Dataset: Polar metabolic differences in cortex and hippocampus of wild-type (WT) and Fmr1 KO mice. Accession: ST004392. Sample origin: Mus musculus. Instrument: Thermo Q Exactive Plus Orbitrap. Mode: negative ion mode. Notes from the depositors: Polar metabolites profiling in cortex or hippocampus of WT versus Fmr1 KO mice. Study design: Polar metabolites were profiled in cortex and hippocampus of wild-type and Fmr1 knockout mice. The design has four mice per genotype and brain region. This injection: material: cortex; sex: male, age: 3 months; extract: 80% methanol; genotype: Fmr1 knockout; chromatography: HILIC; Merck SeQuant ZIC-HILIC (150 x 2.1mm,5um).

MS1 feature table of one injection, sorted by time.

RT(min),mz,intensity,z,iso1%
6.42,82.040,7.1e4,-,-
6.42,107.024,6.3e4,-,-
6.42,147.067,6.3e4,-,-
6.42,175.062,5.8e4,-,-
6.42,162.066,5.5e4,-,-
6.42,918.986,4.8e4,-,-
6.42,95.024,4.8e4,-,-
6.42,144.056,4.5e4,-,-
6.42,187.061,4.5e4,-,-
6.42,113.023,4.3e4,-,-
6.42,408.128,3.6e4,-,-
6.42,126.030,3.3e4,-,-
6.42,156.049,2.9e4,-,-
6.45,189.087,9.6e4,-,-
6.45,406.112,5.8e4,-,-
6.45,124.945,4.0e4,-,-
6.45,158.045,3.8e4,-,-
6.45,258.182,1.3e5,1,14
6.47,277.025,1.7e5,1,13
6.47,359.077,6.1e4,-,-
6.49,250.072,6.4e4,-,-
6.49,100.039,5.4e4,-,-
6.49,223.028,3.4e4,-,-
6.50,251.068,5.3e4,-,-
6.52,155.045,3.1e5,-,-
6.52,153.030,1.7e5,-,-
6.52,233.078,8.2e4,-,-
6.52,198.954,6.2e4,-,-
6.52,258.921,6.0e4,-,-
6.52,265.044,5.7e4,-,-
6.52,194.905,4.3e4,-,-
6.52,194.939,4.2e4,-,-
6.52,206.163,3.9e4,-,-
6.52,151.018,3.5e4,-,-
6.54,121.028,2.7e5,-,-
6.54,784.152,2.5e5,1,38
6.54,455.098,1.0e5,-,-
6.54,89.027,7.0e4,-,-
6.54,78.966,6.1e4,-,-
6.54,392.073,3.8e4,-,-
